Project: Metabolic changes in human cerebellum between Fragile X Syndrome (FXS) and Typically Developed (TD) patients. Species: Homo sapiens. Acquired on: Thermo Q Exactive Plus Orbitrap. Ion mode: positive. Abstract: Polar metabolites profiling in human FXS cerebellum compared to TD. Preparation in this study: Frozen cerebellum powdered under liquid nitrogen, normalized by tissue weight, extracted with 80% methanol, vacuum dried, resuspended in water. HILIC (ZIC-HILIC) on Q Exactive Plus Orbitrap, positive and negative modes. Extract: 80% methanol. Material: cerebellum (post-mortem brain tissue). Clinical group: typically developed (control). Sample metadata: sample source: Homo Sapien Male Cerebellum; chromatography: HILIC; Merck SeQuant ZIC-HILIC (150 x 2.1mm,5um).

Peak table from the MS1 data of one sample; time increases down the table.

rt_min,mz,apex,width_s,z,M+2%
0.52,160.984,1.9e4,18,-,-
0.52,100.051,1.8e4,22,-,-
0.54,206.025,6.5e4,16,-,-
0.54,836.769,2.5e4,9,-,-
0.54,187.144,1.8e4,9,-,-
0.54,388.211,1.6e4,18,-,-
0.57,134.081,2.9e4,25,-,-
0.57,308.279,2.7e4,38,-,-
0.57,124.076,2.4e4,19,-,-
0.57,184.170,2.2e4,25,-,-
0.59,152.071,2.4e4,20,-,-
0.61,256.175,2.8e4,38,-,-
0.61,145.986,2.6e4,19,-,-
0.61,193.095,2.5e4,13,-,-
0.61,297.242,2.3e4,23,-,-
0.61,116.144,2.3e4,7,-,-
0.61,157.984,2.0e4,37,-,-
0.64,936.892,1.9e4,18,-,-
0.64,182.118,1.6e4,7,-,-
0.66,130.164,4.8e4,25,-,-
0.66,438.378,2.0e4,15,-,-
0.66,75.103,1.8e4,7,-,-
0.69,159.169,2.8e4,20,-,-
0.69,294.227,2.5e4,41,-,-
0.69,760.219,2.2e4,41,-,-
0.69,230.175,2.1e4,16,-,-
0.69,350.326,1.9e4,9,-,-
0.71,212.091,1.4e5,19,-,-
0.71,168.123,1.9e4,13,-,-
0.71,120.089,1.8e4,18,-,-
0.71,208.133,1.6e4,9,-,-
0.74,173.165,2.6e4,32,-,-
0.74,577.468,2.4e4,56,-,-
0.74,296.045,2.2e4,25,-,-
0.74,97.040,2.2e4,12,-,-
0.74,166.086,2.2e4,13,-,-
0.74,211.169,2.1e4,22,-,-
0.74,876.797,1.9e4,7,-,-
0.74,127.073,1.9e4,13,-,-
0.74,201.123,1.8e4,18,-,-
0.76,258.170,2.7e4,9,-,-
0.76,225.134,2.6e4,13,-,-
0.76,129.066,2.2e4,34,-,-
0.76,364.342,2.1e4,10,-,-
0.76,169.072,2.1e4,10,-,-
0.76,165.113,2.0e4,13,-,-
0.79,212.106,4.8e4,31,-,-
0.79,130.166,3.6e4,12,-,-
0.79,667.642,2.6e4,22,-,-
0.79,666.468,2.6e4,31,-,-
0.79,149.060,2.5e4,79,-,-
0.79,328.296,2.2e4,34,-,-
0.79,848.768,2.0e4,28,-,-
0.79,278.211,1.5e4,12,-,-
0.81,130.155,6.3e4,32,-,-
0.81,243.185,3.1e4,9,-,-
0.81,126.103,2.6e4,69,-,-
0.81,112.018,2.4e4,10,-,-
0.81,372.257,2.2e4,16,-,-
0.81,392.287,2.0e4,19,-,-
0.83,88.073,4.3e4,16,-,-
0.83,117.066,2.5e4,75,-,-
0.83,302.196,2.3e4,25,-,-
0.83,544.457,2.2e4,9,-,-
0.83,193.122,2.0e4,9,-,-
0.83,565.566,1.8e4,22,-,-
0.83,262.144,1.6e4,12,-,-
0.86,198.185,2.6e4,34,-,-
0.86,283.098,2.1e4,13,-,-
0.86,117.960,2.1e4,22,-,-
0.88,113.104,4.4e4,92,-,-
0.88,134.081,3.6e4,12,-,-
0.88,152.107,2.6e4,7,-,-
0.88,212.165,2.2e4,40,-,-
0.88,622.442,2.2e4,7,-,-
0.88,138.055,2.2e4,20,-,-
0.88,87.056,2.1e4,13,-,-
0.88,188.092,2.1e4,7,-,-
0.88,116.144,2.0e4,10,-,-
0.88,174.149,1.9e4,16,-,-
0.91,150.128,2.5e4,19,-,-
0.91,150.091,2.5e4,16,-,-
0.91,197.165,2.4e4,9,-,-
0.91,212.081,2.4e4,32,-,-
0.91,162.076,2.1e4,18,-,-
0.91,126.991,1.9e4,16,-,-
0.93,124.087,5.6e4,25,-,-
0.93,140.082,2.9e4,75,-,-
0.93,212.118,2.2e4,20,-,-
0.93,510.436,2.0e4,34,-,-
0.96,212.091,1.3e5,18,-,-
0.96,119.086,1.3e5,20,-,-
0.96,235.080,2.9e4,73,-,-
0.96,150.113,2.7e4,86,-,-
0.96,171.142,2.6e4,15,-,-
0.96,290.269,2.6e4,80,-,-
0.96,448.363,2.2e4,13,-,-
0.96,162.907,2.2e4,10,-,-
0.96,168.102,2.1e4,26,-,-
0.96,430.281,2.0e4,7,-,-
0.96,100.051,2.0e4,15,-,-
0.98,215.154,1.9e5,6,-,-
0.98,156.102,2.6e4,82,-,-
0.98,152.071,2.5e4,23,-,-
0.98,532.409,2.1e4,28,-,-
0.98,240.171,1.9e4,19,-,-
0.98,84.045,1.9e4,10,-,-
1.01,233.915,4.9e4,7,-,-
1.01,235.913,4.0e4,10,-,-
1.01,134.081,2.9e4,7,-,-
1.01,600.467,2.3e4,47,-,-
1.01,131.997,2.2e4,13,-,-
1.03,190.050,2.9e4,105,-,-
1.03,142.159,1.6e4,22,-,-
1.05,200.128,2.4e4,31,-,-
1.05,505.509,2.1e4,26,-,-
1.08,119.086,1.2e5,20,-,-
1.08,82.066,2.1e4,16,-,-
1.08,685.203,2.1e4,25,-,-
1.08,225.123,1.9e4,6,-,-
1.10,134.081,2.7e4,13,-,-
1.10,193.095,2.6e4,60,-,-
1.10,199.185,1.4e4,6,-,-
1.13,153.102,2.3e4,48,-,-
1.15,103.087,3.1e4,104,-,-
1.15,167.107,2.8e4,47,-,-
1.15,211.200,2.3e4,13,-,-
1.15,168.123,2.1e4,12,-,-
1.15,378.358,1.7e4,13,-,-
1.18,183.186,7.9e4,15,-,-
1.18,216.158,3.4e4,19,-,-
1.18,242.175,3.1e4,35,-,-
1.18,370.233,2.7e4,100,-,-
1.18,364.342,2.7e4,31,-,-
1.18,150.027,2.6e4,38,-,-
1.18,230.175,2.6e4,31,-,-
1.18,163.123,2.1e4,37,-,-
1.20,155.107,2.1e4,29,-,-
1.20,87.045,2.0e4,22,-,-
1.20,184.170,2.0e4,34,-,-
1.20,166.086,2.0e4,18,-,-
1.22,171.100,3.2e4,23,-,-
1.22,172.112,2.6e4,76,-,-
1.22,256.175,2.4e4,50,-,-
1.22,400.305,2.3e4,42,-,-
1.22,240.142,2.2e4,64,-,-
1.22,936.892,1.9e4,34,-,-
1.25,165.102,2.3e4,40,-,-
1.25,438.378,1.9e4,32,-,-
1.25,87.056,1.8e4,13,-,-
1.27,233.915,6.7e4,10,-,-
1.27,235.913,5.8e4,10,-,-
1.27,242.284,2.0e4,20,-,-
1.30,237.196,1.3e5,48,1,-
1.30,133.097,3.3e4,114,-,-
1.30,121.040,2.8e4,60,-,-
1.30,155.047,2.4e4,63,-,-
1.30,144.102,2.3e4,50,-,-
1.30,622.442,2.2e4,32,-,-
1.30,225.134,1.8e4,16,-,-
1.30,107.061,1.6e4,10,-,-
1.32,152.107,2.7e4,19,-,-
1.32,610.576,2.4e4,44,-,-
1.32,166.098,2.2e4,18,-,-
1.32,252.049,2.2e4,26,-,-
1.32,408.368,2.2e4,12,-,-
1.32,126.991,1.9e4,7,-,-
1.32,180.138,1.7e4,12,-,-
1.35,229.236,2.1e4,15,-,-
1.35,554.462,2.0e4,12,-,-
1.35,211.200,1.9e4,26,-,-
1.35,319.284,1.9e4,10,-,-
1.37,113.104,4.2e4,7,-,-
1.37,297.058,3.5e4,243,-,-
1.37,372.347,2.7e4,45,-,-
1.37,297.242,2.0e4,26,-,-
1.37,164.067,1.9e4,20,-,-
1.37,437.345,1.8e4,22,-,-
1.37,211.169,1.8e4,22,-,-
1.40,124.087,6.4e4,13,-,-
1.40,113.112,3.2e4,20,-,-
1.40,134.081,2.7e4,12,-,-
1.40,433.254,2.1e4,20,-,-
1.40,255.195,1.9e4,12,-,-
1.40,100.051,1.9e4,15,-,-
1.40,139.087,1.8e4,26,-,-
1.40,839.787,1.4e4,10,-,-
1.42,316.175,2.5e4,57,-,-
1.42,150.091,2.2e4,19,-,-
1.42,278.211,2.0e4,10,-,-
1.42,350.326,2.0e4,28,-,-
1.44,227.175,2.7e4,13,-,-
1.44,176.143,2.4e4,15,-,-
1.44,164.136,2.1e4,12,-,-
1.44,157.984,2.0e4,20,-,-
1.44,130.106,2.0e4,7,-,-
1.47,134.081,3.7e4,15,-,-
1.47,128.071,2.8e4,105,-,-
1.47,505.509,2.4e4,35,-,-
1.47,258.243,2.4e4,7,-,-
